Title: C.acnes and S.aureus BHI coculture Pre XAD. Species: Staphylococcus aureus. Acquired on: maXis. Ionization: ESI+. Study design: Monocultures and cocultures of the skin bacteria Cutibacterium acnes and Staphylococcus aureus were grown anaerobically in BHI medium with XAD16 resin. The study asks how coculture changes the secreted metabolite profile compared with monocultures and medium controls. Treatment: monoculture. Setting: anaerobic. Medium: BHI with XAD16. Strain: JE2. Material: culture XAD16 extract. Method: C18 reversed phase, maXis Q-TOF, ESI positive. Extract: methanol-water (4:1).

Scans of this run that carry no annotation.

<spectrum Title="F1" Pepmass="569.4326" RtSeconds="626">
<mz_values>115.0739 117.0914 157.1216 158.1251 215.1638 282.2793 283.2741 284.2904 285.2956 295.1891 311.3151 353.2288 371.2382 429.2839</mz_values>
<intensity_values>141 168 1000 184 287 178 186 185 177 191 195 180 200 221</intensity_values>
</spectrum>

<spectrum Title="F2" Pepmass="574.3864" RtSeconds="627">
<mz_values>115.0734 157.1222 158.1255 177.1172 206.1423 215.1645 255.1612 273.2016 371.2369 389.2501 429.2839 553.3553 563.3758 574.3871</mz_values>
<intensity_values>9 92 12 9 15 26 8 9 16 7 16 7 13 1000</intensity_values>
</spectrum>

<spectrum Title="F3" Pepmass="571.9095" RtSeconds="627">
<mz_values>115.0747 157.1217 158.1262 177.1179 215.1622 233.1725 295.1903 353.2297 371.2411 429.2806 487.3260 545.3567 568.5677 569.5747</mz_values>
<intensity_values>144 1000 90 101 316 94 90 157 160 157 119 93 99 103</intensity_values>
</spectrum>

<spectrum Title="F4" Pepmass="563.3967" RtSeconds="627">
<mz_values>115.0749 157.1219 158.1232 215.1617 281.2934 282.2800 299.3058 310.3112 327.3374 371.2400 429.2830 487.3211 560.5211 561.5216</mz_values>
<intensity_values>154 1000 170 113 125 617 389 399 424 281 265 157 456 260</intensity_values>
</spectrum>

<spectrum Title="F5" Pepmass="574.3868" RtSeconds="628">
<mz_values>157.1229 158.1234 215.1625 255.1577 267.1387 313.1994 353.2341 371.2385 411.2669 429.2824 469.3137 487.3248 572.0402 574.3862</mz_values>
<intensity_values>119 21 33 14 13 13 26 43 18 39 18 25 28 1000</intensity_values>
</spectrum>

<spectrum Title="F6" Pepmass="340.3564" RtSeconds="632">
<mz_values>97.0677 111.0752 125.0984 134.0975 135.1041 144.1372 186.1732 237.1175 267.1974 293.1801 295.1790 296.1469 338.2818 340.3569</mz_values>
<intensity_values>49 44 78 242 41 49 41 44 44 88 50 53 942 1000</intensity_values>
</spectrum>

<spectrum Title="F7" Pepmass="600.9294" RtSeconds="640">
<mz_values>99.0800 115.0760 157.1233 215.1660 217.1672 233.1739 331.2423 353.2209 371.2434 413.2747 429.2843 527.3582 558.0329 563.3880</mz_values>
<intensity_values>148 205 1000 793 132 172 133 156 281 147 240 134 130 142</intensity_values>
</spectrum>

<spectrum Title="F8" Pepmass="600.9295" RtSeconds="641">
<mz_values>115.0766 117.0900 157.1223 158.1256 206.1398 215.1658 233.1750 235.1614 295.1886 371.2375 411.2696 429.2823 487.3246 545.3741</mz_values>
<intensity_values>347 119 1000 119 136 308 155 132 169 207 119 283 216 109</intensity_values>
</spectrum>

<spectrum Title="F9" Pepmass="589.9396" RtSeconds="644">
<mz_values>99.0826 157.1217 158.1269 175.1332 215.1657 310.3089 327.3377 353.2279 371.2421 429.2800 487.3350 528.3442 587.4514 587.5483</mz_values>
<intensity_values>163 1000 163 148 216 243 113 111 106 148 156 109 165 586</intensity_values>
</spectrum>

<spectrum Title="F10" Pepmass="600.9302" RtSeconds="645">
<mz_values>115.0772 157.1230 158.1245 175.1310 177.1178 206.1415 215.1624 216.1681 233.1746 331.2445 371.2434 429.2823 487.3212 582.3824</mz_values>
<intensity_values>150 1000 103 101 120 135 408 120 125 76 196 211 80 80</intensity_values>
</spectrum>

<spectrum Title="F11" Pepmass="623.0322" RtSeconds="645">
<mz_values>289.9431 331.9546 351.9621 353.9594 393.9696 413.9766 415.9729 455.9871 475.9945 477.9906 540.0065 541.0086 558.0164 623.0320</mz_values>
<intensity_values>68 86 89 51 262 151 126 187 187 427 917 108 347 1000</intensity_values>
</spectrum>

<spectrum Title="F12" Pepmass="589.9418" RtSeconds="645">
<mz_values>115.0750 117.0890 157.1217 158.1274 165.0917 175.1307 215.1646 233.1714 273.1979 310.3135 371.2372 429.2825 587.4565 587.5468</mz_values>
<intensity_values>99 214 546 150 87 91 141 208 88 160 104 85 206 1000</intensity_values>
</spectrum>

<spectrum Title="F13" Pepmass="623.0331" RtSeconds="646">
<mz_values>331.9539 351.9607 393.9704 413.9772 415.9712 455.9881 475.9928 477.9912 478.9907 540.0064 541.0089 558.0176 559.0219 623.0345</mz_values>
<intensity_values>112 83 193 170 115 182 243 333 57 1000 113 305 57 985</intensity_values>
</spectrum>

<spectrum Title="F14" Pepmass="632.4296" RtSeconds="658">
<mz_values>115.0789 117.0924 157.1225 158.1230 206.1409 215.1629 233.1738 273.2109 353.2319 371.2460 429.2844 430.2859 621.4232 632.4293</mz_values>
<intensity_values>19 21 156 26 40 32 20 28 21 29 44 20 21 1000</intensity_values>
</spectrum>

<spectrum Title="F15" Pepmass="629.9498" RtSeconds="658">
<mz_values>115.0768 157.1229 158.1264 175.1337 206.1394 215.1628 216.1680 233.1744 273.2057 295.1908 353.2292 371.2448 429.2794 487.3196</mz_values>
<intensity_values>121 1000 91 158 171 268 82 141 110 101 123 230 128 83</intensity_values>
</spectrum>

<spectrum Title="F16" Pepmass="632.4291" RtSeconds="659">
<mz_values>115.0765 157.1228 158.1245 177.1187 206.1395 215.1642 235.1589 353.2293 371.2452 372.2493 429.2833 527.3506 545.3712 632.4288</mz_values>
<intensity_values>12 119 15 9 38 40 12 19 28 9 17 11 8 1000</intensity_values>
</spectrum>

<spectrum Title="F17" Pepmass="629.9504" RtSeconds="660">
<mz_values>99.0815 115.0749 117.0911 157.1222 158.1279 177.1206 206.1387 215.1638 233.1750 371.2379 429.2855 469.3159 487.3384 621.4142</mz_values>
<intensity_values>80 102 86 1000 211 126 126 437 219 153 180 85 84 98</intensity_values>
</spectrum>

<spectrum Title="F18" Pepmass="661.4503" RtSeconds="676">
<mz_values>115.0733 117.0924 157.1236 158.1271 177.1190 206.1395 215.1654 295.1904 353.2244 429.2823 487.3221 495.2648 659.3963 661.4492</mz_values>
<intensity_values>41 64 239 127 42 85 116 43 67 55 64 63 44 1000</intensity_values>
</spectrum>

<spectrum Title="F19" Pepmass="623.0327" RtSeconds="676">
<mz_values>331.9536 351.9617 393.9684 411.9790 413.9791 415.9727 455.9895 457.9802 475.9921 477.9899 540.0073 541.0082 558.0150 623.0303</mz_values>
<intensity_values>142 101 230 67 170 116 202 86 184 369 1000 99 317 838</intensity_values>
</spectrum>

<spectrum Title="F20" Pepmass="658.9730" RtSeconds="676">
<mz_values>117.0938 157.1222 215.1638 233.1787 273.2100 295.1913 331.2485 371.2338 429.2740 469.3126 487.3192 527.3598 585.4087 656.2897</mz_values>
<intensity_values>159 1000 558 114 144 102 133 102 278 160 130 196 95 101</intensity_values>
</spectrum>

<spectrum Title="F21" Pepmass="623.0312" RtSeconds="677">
<mz_values>287.9499 289.9421 351.9628 393.9711 413.9791 415.9766 416.9676 455.9893 475.9930 477.9908 540.0066 541.0089 558.0165 623.0336</mz_values>
<intensity_values>83 91 92 235 155 286 67 154 297 540 1000 135 279 916</intensity_values>
</spectrum>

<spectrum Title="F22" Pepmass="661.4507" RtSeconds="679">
<mz_values>115.0725 157.1235 158.1254 177.1194 206.1418 215.1625 233.1771 235.1584 274.2059 429.2811 430.2873 487.3202 659.4451 661.4503</mz_values>
<intensity_values>11 83 10 9 16 24 8 18 9 26 9 16 11 1000</intensity_values>
</spectrum>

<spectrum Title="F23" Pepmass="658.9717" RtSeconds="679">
<mz_values>157.1228 158.1259 175.1328 177.1161 206.1374 215.1636 235.1617 273.2057 353.2323 371.2412 429.2853 487.3245 488.3299 545.3757</mz_values>
<intensity_values>1000 103 106 141 118 284 128 165 141 269 217 114 98 115</intensity_values>
</spectrum>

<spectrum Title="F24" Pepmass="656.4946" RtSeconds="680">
<mz_values>99.0818 115.0767 157.1221 175.1368 215.1656 295.1865 331.2534 353.2316 371.2390 411.2693 429.2862 469.3102 487.3237 643.4403</mz_values>
<intensity_values>70 67 1000 115 206 97 95 89 96 72 133 79 78 80</intensity_values>
</spectrum>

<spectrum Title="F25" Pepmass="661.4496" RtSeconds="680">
<mz_values>115.0755 157.1222 158.1272 206.1389 215.1612 295.1873 353.2332 371.2378 372.2460 429.2838 487.3263 585.3908 659.5140 661.4507</mz_values>
<intensity_values>15 108 10 25 25 9 11 21 9 18 9 9 9 1000</intensity_values>
</spectrum>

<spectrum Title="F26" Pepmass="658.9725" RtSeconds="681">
<mz_values>117.0898 157.1231 158.1266 206.1392 215.1637 233.1753 273.2025 291.2179 353.2319 371.2347 429.2811 487.3257 563.3671 601.3936</mz_values>
<intensity_values>114 1000 123 130 240 78 161 55 71 124 133 105 57 49</intensity_values>
</spectrum>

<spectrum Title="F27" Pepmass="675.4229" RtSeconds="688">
<mz_values>229.1516 244.1325 265.1070 270.0674 302.1096 321.2445 387.1939 461.3321 473.2136 477.2055 673.3315 673.4559 673.5114 675.4246</mz_values>
<intensity_values>52 87 46 47 47 51 52 45 45 50 82 48 61 1000</intensity_values>
</spectrum>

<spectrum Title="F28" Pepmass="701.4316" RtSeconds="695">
<mz_values>154.0539 191.1404 245.0982 252.1220 310.3260 355.0709 373.3226 428.1702 499.3635 527.3121 633.4581 655.4044 699.5791 701.4295</mz_values>
<intensity_values>21 22 23 21 23 33 23 20 21 23 22 20 22 1000</intensity_values>
</spectrum>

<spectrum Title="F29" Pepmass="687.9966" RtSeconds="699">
<mz_values>157.1217 177.1174 206.1423 215.1644 235.1610 313.2141 331.2495 353.2309 371.2392 429.2813 488.3261 621.4137 685.4241 686.4354</mz_values>
<intensity_values>1000 134 211 397 135 95 94 165 166 190 97 104 436 109</intensity_values>
</spectrum>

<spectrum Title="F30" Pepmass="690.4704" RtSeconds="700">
<mz_values>99.0832 115.0727 157.1216 206.1407 215.1595 235.1580 273.1961 331.2509 371.2421 429.2765 643.4409 687.4315 687.4744 690.4733</mz_values>
<intensity_values>23 29 111 44 31 24 20 26 38 25 24 20 24 1000</intensity_values>
</spectrum>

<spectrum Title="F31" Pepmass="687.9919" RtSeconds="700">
<mz_values>117.0916 157.1234 158.1283 177.1196 206.1425 215.1661 233.1778 235.1600 273.2094 353.2267 371.2391 429.2806 685.4333 686.4377</mz_values>
<intensity_values>121 1000 81 71 102 347 133 76 93 74 83 120 283 195</intensity_values>
</spectrum>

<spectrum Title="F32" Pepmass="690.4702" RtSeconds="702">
<mz_values>115.0737 157.1233 177.1184 206.1389 215.1641 216.1700 233.1725 273.2154 295.1991 331.2415 371.2505 429.2867 687.4663 690.4711</mz_values>
<intensity_values>27 140 17 33 58 27 24 18 16 19 25 42 24 1000</intensity_values>
</spectrum>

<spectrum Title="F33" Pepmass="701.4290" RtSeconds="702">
<mz_values>124.0869 202.1197 219.9915 239.1655 397.1411 603.1860 699.4127 701.4309</mz_values>
<intensity_values>50 43 43 43 44 43 511 1000</intensity_values>
</spectrum>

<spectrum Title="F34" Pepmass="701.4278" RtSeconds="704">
<mz_values>119.0897 131.1167 231.0563 244.2039 251.0882 279.1282 341.1249 351.2666 366.1733 527.1948 653.3494 698.3451 699.4085 701.4312</mz_values>
<intensity_values>49 50 49 58 68 55 58 55 55 50 50 53 278 1000</intensity_values>
</spectrum>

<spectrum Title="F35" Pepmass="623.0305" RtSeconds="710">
<mz_values>269.9410 289.9394 290.9223 291.9403 393.9728 413.9769 415.9699 455.9939 475.9938 477.9855 540.0080 541.0153 558.0168 623.0365</mz_values>
<intensity_values>119 135 111 84 224 109 105 263 302 269 1000 159 353 893</intensity_values>
</spectrum>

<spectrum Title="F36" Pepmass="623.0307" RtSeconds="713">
<mz_values>331.9522 354.9547 393.9678 413.9779 415.9702 455.9888 457.9839 475.9968 477.9883 540.0081 558.0173 621.3998 621.4280 623.0300</mz_values>
<intensity_values>116 98 303 97 155 197 107 208 319 1000 433 113 190 864</intensity_values>
</spectrum>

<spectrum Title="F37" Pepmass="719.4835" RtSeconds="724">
<mz_values>116.0804 157.1207 175.1316 177.1143 206.1411 215.1668 229.1604 233.1702 233.2191 273.2094 411.2913 717.2593 717.5762 719.4915</mz_values>
<intensity_values>68 447 67 67 119 83 70 100 73 95 108 98 68 1000</intensity_values>
</spectrum>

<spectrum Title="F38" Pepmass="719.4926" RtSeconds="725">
<mz_values>99.0810 115.0749 157.1221 206.1407 215.1628 233.1779 273.1996 353.2309 371.2364 419.2411 437.1885 679.0355 717.5300 719.4955</mz_values>
<intensity_values>46 41 285 95 94 74 68 86 77 42 45 47 62 1000</intensity_values>
</spectrum>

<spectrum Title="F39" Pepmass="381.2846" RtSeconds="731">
<mz_values>112.0784 180.0986 206.1156 234.1122 235.1155 236.1271 265.1512 267.2055 279.1736 291.1680 292.1700 336.2289 337.2256 381.2849</mz_values>
<intensity_values>170 186 155 333 109 201 108 118 151 658 137 611 141 1000</intensity_values>
</spectrum>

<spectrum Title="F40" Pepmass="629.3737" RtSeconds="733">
<mz_values>184.0712 206.0449 368.9984 426.1181 448.2675 543.4211 585.5122 586.9720 627.3673 629.3752</mz_values>
<intensity_values>59 54 62 70 54 70 66 65 62 1000</intensity_values>
</spectrum>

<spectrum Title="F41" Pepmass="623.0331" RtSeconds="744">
<mz_values>125.9976 374.9807 393.9727 395.9776 413.9723 415.9744 455.9857 457.9835 475.9938 477.9901 540.0046 558.0284 561.1472 623.0338</mz_values>
<intensity_values>180 160 381 162 172 192 170 192 254 431 868 307 185 1000</intensity_values>
</spectrum>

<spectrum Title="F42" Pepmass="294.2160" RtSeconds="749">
<mz_values>125.0719 134.0968 137.0697 162.0947 164.1064 221.1273 221.1610 222.1659 239.1429 247.1429 249.1594 250.1565 292.2023 294.2147</mz_values>
<intensity_values>317 217 137 89 86 78 463 85 61 250 1000 98 89 326</intensity_values>
</spectrum>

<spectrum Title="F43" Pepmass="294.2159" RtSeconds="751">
<mz_values>125.0703 126.0741 134.0941 137.0697 165.0665 193.1295 221.1623 222.1642 237.1117 247.1396 248.1469 249.1577 250.1601 294.2135</mz_values>
<intensity_values>190 58 65 110 59 120 255 67 56 221 78 1000 182 357</intensity_values>
</spectrum>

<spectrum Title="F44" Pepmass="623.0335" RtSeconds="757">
<mz_values>213.1672 287.9440 329.9553 331.9592 393.9588 415.9648 455.9911 457.9844 475.9920 478.0035 540.0109 541.0134 558.0117 623.0311</mz_values>
<intensity_values>151 146 148 178 236 163 165 295 301 306 1000 192 399 659</intensity_values>
</spectrum>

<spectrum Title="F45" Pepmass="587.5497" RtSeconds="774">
<mz_values>106.9609 165.0551 191.0330 228.1210 235.0783 236.1524 274.0055 321.1315 360.1608 414.1458 476.1606 480.2299 587.5506</mz_values>
<intensity_values>64 73 53 52 48 58 51 53 51 50 55 51 1000</intensity_values>
</spectrum>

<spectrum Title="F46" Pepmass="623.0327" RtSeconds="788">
<mz_values>289.9442 331.9529 351.9600 393.9691 413.9767 415.9711 455.9882 457.9797 475.9925 477.9890 540.0052 541.0099 558.0172 623.0327</mz_values>
<intensity_values>58 140 104 211 153 150 178 69 202 418 1000 111 307 873</intensity_values>
</spectrum>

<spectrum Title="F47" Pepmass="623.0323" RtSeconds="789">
<mz_values>289.9434 290.9278 331.9538 351.9594 393.9698 413.9791 415.9705 455.9862 475.9943 477.9889 540.0066 541.0105 558.0143 623.0316</mz_values>
<intensity_values>78 61 103 98 218 172 119 200 213 335 981 131 340 1000</intensity_values>
</spectrum>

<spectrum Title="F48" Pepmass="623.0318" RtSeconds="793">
<mz_values>289.9421 331.9518 351.9620 393.9706 413.9778 415.9726 455.9896 457.9830 475.9921 477.9886 540.0048 541.0070 558.0134 623.0319</mz_values>
<intensity_values>64 116 90 226 104 128 207 69 199 351 946 136 338 1000</intensity_values>
</spectrum>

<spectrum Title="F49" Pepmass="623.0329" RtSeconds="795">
<mz_values>289.9436 331.9543 351.9613 393.9718 413.9790 415.9728 455.9876 457.9821 475.9944 477.9911 540.0070 541.0134 558.0178 623.0333</mz_values>
<intensity_values>63 87 81 239 124 140 194 55 224 392 1000 110 326 889</intensity_values>
</spectrum>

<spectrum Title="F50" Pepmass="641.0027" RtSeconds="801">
<mz_values>152.0591 177.1026 186.1270 228.1364 363.7680 472.8211 516.4095 528.2734 538.6788 560.0416 561.4630 602.0205 622.0260 623.0406</mz_values>
<intensity_values>243 327 511 291 249 236 240 223 298 324 259 1000 485 262</intensity_values>
</spectrum>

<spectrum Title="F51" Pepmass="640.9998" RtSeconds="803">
<mz_values>125.1052 156.0656 167.0768 185.0936 211.1425 215.1361 250.9391 256.1042 503.7755 559.7379 602.0117 603.0559 605.3586 622.0244</mz_values>
<intensity_values>335 339 303 348 344 430 335 353 357 317 986 430 362 1000</intensity_values>
</spectrum>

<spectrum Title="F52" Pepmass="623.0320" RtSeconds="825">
<mz_values>289.9434 331.9525 351.9603 393.9696 413.9763 415.9716 455.9866 457.9819 475.9931 477.9895 540.0049 541.0072 558.0165 623.0307</mz_values>
<intensity_values>73 129 88 207 146 138 183 61 208 345 1000 109 341 947</intensity_values>
</spectrum>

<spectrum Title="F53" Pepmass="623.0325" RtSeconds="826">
<mz_values>331.9544 351.9619 353.9560 393.9705 413.9776 415.9720 455.9888 457.9854 475.9941 477.9900 540.0067 541.0115 558.0178 623.0325</mz_values>
<intensity_values>112 84 61 214 146 149 209 69 218 406 974 109 316 1000</intensity_values>
</spectrum>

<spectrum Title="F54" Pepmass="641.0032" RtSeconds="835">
<mz_values>97.0325 272.1234 356.8926 402.9872 602.0175</mz_values>
<intensity_values>179 155 166 155 1000</intensity_values>
</spectrum>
